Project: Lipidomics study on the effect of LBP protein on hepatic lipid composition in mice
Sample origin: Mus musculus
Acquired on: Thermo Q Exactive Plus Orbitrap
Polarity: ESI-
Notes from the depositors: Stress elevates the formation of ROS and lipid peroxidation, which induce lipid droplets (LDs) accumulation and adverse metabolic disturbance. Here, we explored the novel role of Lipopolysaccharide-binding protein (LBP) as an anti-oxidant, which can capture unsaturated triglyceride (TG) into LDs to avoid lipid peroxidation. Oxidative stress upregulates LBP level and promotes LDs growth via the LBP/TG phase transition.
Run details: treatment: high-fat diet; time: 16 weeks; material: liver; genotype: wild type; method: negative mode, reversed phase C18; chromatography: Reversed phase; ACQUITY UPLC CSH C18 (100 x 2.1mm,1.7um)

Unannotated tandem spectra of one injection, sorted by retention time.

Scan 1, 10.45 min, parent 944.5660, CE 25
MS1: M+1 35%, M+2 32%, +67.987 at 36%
102.9868;85 105.9287;59 130.9817;439 158.9764;999 197.0462;59
210.8909;63 309.7035;58 744.0583;60 825.2938;71

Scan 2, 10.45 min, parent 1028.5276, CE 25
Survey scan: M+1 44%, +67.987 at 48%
146.9593;101 174.9539;999 242.9415;121 534.7421;29 1018.8995;36

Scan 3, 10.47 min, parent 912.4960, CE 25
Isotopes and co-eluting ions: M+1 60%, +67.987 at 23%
92.9184;33 93.9692;27 98.9508;31 110.9311;39 126.9031;999
193.7836;33 279.2302;202 283.2614;52 385.3715;34 627.4933;35
656.8640;35 770.5640;73 779.9403;32

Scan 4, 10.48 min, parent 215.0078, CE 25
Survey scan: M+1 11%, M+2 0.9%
214.9588;6 215.0079;999 215.0470;6 215.0561;8

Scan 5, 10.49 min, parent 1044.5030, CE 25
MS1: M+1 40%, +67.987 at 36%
102.9470;254 126.0603;107 146.9364;878 190.9265;999 297.0229;105

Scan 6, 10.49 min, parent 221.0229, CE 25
133.0434;145 177.0330;980 221.0233;999

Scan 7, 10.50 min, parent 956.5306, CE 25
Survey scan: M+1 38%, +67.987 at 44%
102.9551;999 112.9842;145 395.0344;169 414.0894;128 586.8596;123

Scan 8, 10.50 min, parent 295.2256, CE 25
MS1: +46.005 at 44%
114.9906;38 158.9765;243 295.2248;999

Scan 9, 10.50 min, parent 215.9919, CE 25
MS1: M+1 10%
144.0069;19 215.9914;999

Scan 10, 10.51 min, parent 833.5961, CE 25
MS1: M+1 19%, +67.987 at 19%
214.1799;56 279.2306;707 280.2343;999 281.2376;425 282.2395;117
283.2620;223 284.2653;267 285.2681;131 689.8536;69 741.8137;71
771.5767;71 772.5726;153 773.5723;668

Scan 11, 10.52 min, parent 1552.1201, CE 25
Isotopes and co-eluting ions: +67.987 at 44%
87.6535;54 87.9883;60 112.0345;49 116.7267;48 175.0250;53
180.3972;59 229.8751;51 257.0560;53 283.2621;346 301.5491;169
303.2305;999 303.2696;71 326.5713;55 480.3026;65 549.0159;59
582.5439;56 766.5339;424 902.9454;51

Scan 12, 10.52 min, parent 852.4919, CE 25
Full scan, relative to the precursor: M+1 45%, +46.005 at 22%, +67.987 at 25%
89.8691;102 110.9350;158 112.9842;154 255.2311;282 281.2461;999
283.2625;402 303.2314;996 304.2339;330 358.9133;114 716.5175;761
737.7329;126 766.5414;169 767.5341;267 852.5037;185

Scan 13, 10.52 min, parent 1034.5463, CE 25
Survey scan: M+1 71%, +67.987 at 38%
112.9843;918 219.9556;459 265.1466;999 291.1742;536 313.1902;437
362.1415;569 384.6828;484 819.0916;543

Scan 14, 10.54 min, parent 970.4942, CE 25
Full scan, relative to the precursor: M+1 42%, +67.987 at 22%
112.9839;256 131.0454;138 283.2625;352 303.2295;999 344.9237;155
766.5392;697

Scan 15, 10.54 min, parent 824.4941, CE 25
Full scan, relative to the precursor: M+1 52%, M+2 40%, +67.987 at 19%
141.8262;68 141.8404;58 141.8578;63 227.2746;140 283.2619;425
303.2307;999 378.3289;69 450.9338;69 480.3071;123 766.5341;431
824.4892;430

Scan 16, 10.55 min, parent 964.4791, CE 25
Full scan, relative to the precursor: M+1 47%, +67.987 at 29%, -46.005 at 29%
144.8864;119 163.2119;153 174.9543;393 257.0339;132 297.9973;152
564.2649;167 716.3601;126 882.1436;135 896.4924;999

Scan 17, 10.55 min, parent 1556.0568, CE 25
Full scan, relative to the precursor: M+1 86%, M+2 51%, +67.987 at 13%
78.9569;29 98.2619;37 110.9319;30 122.5722;33 162.1845;34
241.6640;37 259.2411;57 283.2620;418 284.2673;31 300.7707;30
301.5302;109 303.1927;64 303.2307;999 304.2356;77 462.3000;41
480.3061;46 764.1028;34 766.5350;338 767.5389;53 768.5329;45
1013.5554;36 1467.5027;32

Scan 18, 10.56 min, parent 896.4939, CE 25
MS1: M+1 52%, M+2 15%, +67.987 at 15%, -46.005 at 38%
109.1423;31 126.9035;141 196.0359;38 279.9899;67 283.2630;107
297.9978;178 303.2305;303 413.2184;54 433.1885;245 518.2546;44
564.2603;429 584.2227;176 789.8256;33 896.4916;999

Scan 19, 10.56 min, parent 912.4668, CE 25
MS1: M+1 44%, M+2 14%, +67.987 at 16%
126.1308;58 196.0367;65 214.8590;71 242.8609;67 251.9722;67
283.2619;68 285.9444;60 285.9755;308 299.9550;83 303.2303;87
534.2251;123 536.2415;493 552.2347;211 554.1945;94 556.2144;117
577.7679;73 580.2297;999 600.1945;391 720.0585;60 820.4552;637

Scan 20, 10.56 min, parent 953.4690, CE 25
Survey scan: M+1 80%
283.2628;73 308.9705;268 473.1957;60 499.2166;89 529.2218;999
549.1940;289 575.2296;109 593.2385;178 608.2240;105 621.2293;276
705.7720;65 861.4562;130 935.4517;64

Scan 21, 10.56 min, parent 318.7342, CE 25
79.6823;19 89.4727;14 98.2649;15 107.1661;14 117.3860;12
126.9040;14 144.8904;18 229.3216;22 318.7349;999

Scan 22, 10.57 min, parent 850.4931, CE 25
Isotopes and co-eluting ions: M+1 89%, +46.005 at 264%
189.8885;51 206.9946;45 238.1277;45 283.2622;350 284.0363;54
300.1789;46 303.1931;60 303.2311;999 317.8836;48 480.3058;81
766.5375;368 838.9250;51

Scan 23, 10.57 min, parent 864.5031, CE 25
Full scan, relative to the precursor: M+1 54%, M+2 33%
79.9554;40 91.8802;25 96.9584;999 178.8979;25 303.2318;42
318.6705;25 327.2300;55 468.1251;24 804.5835;42

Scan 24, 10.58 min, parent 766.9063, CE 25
140.0100;36 196.0364;29 259.2412;74 283.2622;420 303.2307;999
480.3064;83

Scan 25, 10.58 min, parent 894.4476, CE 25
126.9031;999 303.2321;31 383.0364;33 401.0093;30 496.7541;34
604.4611;34 605.3681;29 741.8270;38 880.0026;29 892.8943;32

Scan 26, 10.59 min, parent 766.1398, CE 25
86.0224;186 165.1666;169 283.2623;314 303.2309;999 357.9002;163
498.7329;207 709.5397;197

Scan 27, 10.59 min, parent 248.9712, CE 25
112.9837;13 230.2277;17 240.2978;12 243.2316;11 248.9713;999

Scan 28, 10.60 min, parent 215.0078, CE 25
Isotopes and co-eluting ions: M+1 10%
215.0078;999 215.0469;5 215.0571;9 215.1268;6

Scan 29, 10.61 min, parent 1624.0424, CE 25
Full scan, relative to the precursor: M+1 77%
94.5016;121 96.3810;96 98.2655;97 169.2536;102 174.6120;101
193.3875;126 206.0983;104 224.2923;112 283.2626;480 301.5357;139
302.3986;97 303.2310;999 304.2346;143 337.4215;135 391.8428;129
543.7992;103 651.0220;110 766.5313;462 775.3253;121 901.4910;105

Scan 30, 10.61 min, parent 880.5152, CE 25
110.9192;61 144.8704;53 283.2625;556 285.2560;226 303.2292;260
329.2467;999 417.2088;69 502.2684;61 508.3355;137 548.2790;183
568.2462;78 820.5856;457 880.5140;593

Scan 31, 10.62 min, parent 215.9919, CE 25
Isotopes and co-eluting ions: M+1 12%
144.0069;21 215.9918;999

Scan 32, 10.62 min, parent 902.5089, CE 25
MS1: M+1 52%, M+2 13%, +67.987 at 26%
112.9838;62 140.0099;25 196.0356;26 259.2411;46 283.2621;324
303.2306;999 480.3060;88 570.2025;37 766.5345;707 834.5197;80
856.5161;27

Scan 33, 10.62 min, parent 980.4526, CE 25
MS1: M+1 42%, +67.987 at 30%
102.9471;167 132.9642;92 144.8810;124 146.9370;317 190.9271;262
226.7998;95 285.9773;168 303.2293;143 309.8342;101 318.2599;96
433.7438;93 534.2291;103 536.2430;433 580.2333;999 600.2015;346
765.6638;102 820.4476;679 912.4656;210

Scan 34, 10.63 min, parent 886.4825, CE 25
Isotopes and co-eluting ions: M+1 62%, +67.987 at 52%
96.9583;999 135.8853;36 146.9634;33 152.9932;36 168.0423;46
241.0105;58 283.2628;119 303.2305;183 312.6994;39 760.7405;39
766.5385;53

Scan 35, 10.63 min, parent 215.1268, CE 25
214.9590;6 215.0078;999 215.0469;6 215.0566;8 215.1257;6

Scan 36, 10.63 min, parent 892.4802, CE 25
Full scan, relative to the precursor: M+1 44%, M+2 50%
80.9084;98 84.9733;98 102.9551;189 144.9016;119 241.9972;100
283.2625;416 303.2309;999 377.1748;107 766.5361;451 824.4938;715

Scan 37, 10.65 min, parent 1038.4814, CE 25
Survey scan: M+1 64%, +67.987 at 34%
85.1209;96 112.9837;723 228.7999;114 283.2616;263 303.2314;676
675.2252;104 741.7677;109 766.5349;999 834.5208;350

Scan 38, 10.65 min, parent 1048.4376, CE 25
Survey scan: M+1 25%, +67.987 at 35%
110.9266;579 146.1292;489 146.9366;999 190.9258;959 467.7564;543
580.2348;995 600.2004;565 633.3224;596 820.4482;979 861.2083;496
912.4550;603

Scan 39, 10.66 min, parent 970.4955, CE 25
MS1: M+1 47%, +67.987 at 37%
91.8973;57 112.9838;411 283.2632;283 303.2307;999 480.3100;90
766.5357;952 834.5163;128 960.4890;68

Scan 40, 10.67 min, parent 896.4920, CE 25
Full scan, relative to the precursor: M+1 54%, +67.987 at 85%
110.9353;138 135.1165;98 173.0182;97 283.2593;123 297.9998;283
303.2311;229 384.7180;111 433.1907;217 512.5469;107 564.2581;457
584.2294;168 762.2978;128 896.4925;999

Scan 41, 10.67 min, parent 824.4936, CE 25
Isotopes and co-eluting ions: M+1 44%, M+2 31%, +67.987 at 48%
79.8751;73 117.1225;66 228.2109;91 228.2322;110 252.8245;84
283.2624;361 303.2304;999 390.2621;79 405.2787;87 480.3063;109
766.5335;370 824.4962;483

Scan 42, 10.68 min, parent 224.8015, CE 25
126.9033;68 224.8015;999

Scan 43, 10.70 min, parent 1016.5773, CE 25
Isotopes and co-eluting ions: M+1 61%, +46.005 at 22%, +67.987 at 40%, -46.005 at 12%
78.0591;54 79.9190;50 112.9838;999 174.9557;61 334.6710;60

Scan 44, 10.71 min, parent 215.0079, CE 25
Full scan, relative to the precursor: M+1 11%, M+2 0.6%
215.0078;999 215.0469;5 215.0573;9

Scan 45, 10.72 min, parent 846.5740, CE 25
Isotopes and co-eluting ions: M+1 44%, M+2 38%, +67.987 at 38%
80.9589;22 143.0333;28 172.1247;23 190.0422;21 224.0680;29
283.2626;315 305.2464;999 305.2862;54 447.4037;31 508.3369;69
796.5826;473

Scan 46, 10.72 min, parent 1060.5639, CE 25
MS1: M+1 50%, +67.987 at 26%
112.9838;999 141.1161;39 164.9255;35 168.0144;37 180.9712;134
212.0113;44 230.1789;38 248.9591;67

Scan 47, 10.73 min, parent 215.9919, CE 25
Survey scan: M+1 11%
144.0069;22 215.9915;999

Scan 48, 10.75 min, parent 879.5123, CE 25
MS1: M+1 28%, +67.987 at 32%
112.9840;73 123.9239;28 279.2310;999 280.2338;423 283.2629;309
284.2647;136 285.9332;34 480.3115;54 481.3093;43 571.2131;59
742.5390;162 742.6627;32 743.5385;700 811.5298;96 833.4290;55

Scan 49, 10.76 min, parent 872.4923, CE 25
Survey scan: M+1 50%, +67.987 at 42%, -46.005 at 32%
96.9586;56 106.8684;43 112.9840;88 126.9031;60 279.2294;266
279.9879;75 297.9993;172 409.1902;192 413.2173;79 447.1780;42
517.2873;42 517.9880;40 560.2317;135 564.2615;248 872.4973;999

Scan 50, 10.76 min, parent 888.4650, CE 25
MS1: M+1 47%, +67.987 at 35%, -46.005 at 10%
112.9840;226 279.2311;188 283.2615;89 285.9775;322 532.2148;177
534.2289;123 536.2416;452 552.2377;184 576.2014;372 580.2323;999
796.4542;886 888.4530;145

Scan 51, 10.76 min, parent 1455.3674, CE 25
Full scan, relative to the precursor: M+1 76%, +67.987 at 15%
75.0071;71 87.0070;348 89.0227;57 100.0388;33 101.0226;100
113.0225;68 116.0335;70 119.0331;42 142.0489;39 143.0330;48
154.0492;69 158.0440;175 161.0435;32 186.0387;46 202.0710;33
218.0654;65 262.0914;65 306.0809;999 620.5948;51 782.6509;29
944.6998;43 1147.7769;102

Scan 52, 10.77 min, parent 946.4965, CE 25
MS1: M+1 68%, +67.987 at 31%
112.9839;358 121.8714;32 136.9096;36 166.8142;31 180.8970;38
186.1516;29 279.2310;999 283.2618;270 480.3109;52 742.5355;815
810.5225;179

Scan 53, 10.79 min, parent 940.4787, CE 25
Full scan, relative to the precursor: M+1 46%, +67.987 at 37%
96.9433;45 112.9836;79 126.9033;35 127.0973;36 144.8941;41
146.9593;85 166.1593;37 174.9540;306 279.2299;137 279.9873;45
283.2618;74 297.9976;85 409.1882;93 492.6931;43 560.2294;104
564.2598;144 872.4912;999

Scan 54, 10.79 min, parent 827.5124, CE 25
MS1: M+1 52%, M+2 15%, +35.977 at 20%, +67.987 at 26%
126.9025;57 201.2195;48 279.2312;999 280.2332;171 283.2624;276
303.2312;84 341.9288;43 404.7329;44 480.3090;53 742.5331;276
743.5460;87 827.5104;413

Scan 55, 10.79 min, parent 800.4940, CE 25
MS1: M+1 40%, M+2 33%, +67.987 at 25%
151.8191;22 161.8580;24 183.2343;22 191.2377;23 279.2310;999
283.2625;305 327.2299;39 337.1895;40 377.7594;24 480.3037;54
723.1378;22 742.5354;302 796.5394;23 800.4915;306

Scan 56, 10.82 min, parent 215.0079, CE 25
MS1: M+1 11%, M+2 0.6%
215.0076;999 215.0571;8

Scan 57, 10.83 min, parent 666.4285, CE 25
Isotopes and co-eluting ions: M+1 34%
126.9031;999

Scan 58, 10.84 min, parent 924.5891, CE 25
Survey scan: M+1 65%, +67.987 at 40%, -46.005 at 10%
112.9838;999 126.9023;28 128.9922;25 139.8179;25 305.2463;38
856.5115;133

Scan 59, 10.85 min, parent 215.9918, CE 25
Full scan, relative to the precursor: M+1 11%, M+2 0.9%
144.0073;22 215.9914;999

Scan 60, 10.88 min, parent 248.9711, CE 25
112.9838;999 136.9078;25 180.9104;161 248.9714;937

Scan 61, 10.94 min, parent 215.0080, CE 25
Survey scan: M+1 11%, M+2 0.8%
214.9588;8 214.9688;5 215.0078;999 215.0465;6 215.0573;7

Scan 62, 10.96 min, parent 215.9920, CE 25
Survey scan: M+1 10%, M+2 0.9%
144.0072;22 215.9914;999

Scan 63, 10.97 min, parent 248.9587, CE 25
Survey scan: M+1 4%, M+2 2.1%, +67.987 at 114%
112.9838;999 136.9079;25 180.9105;141
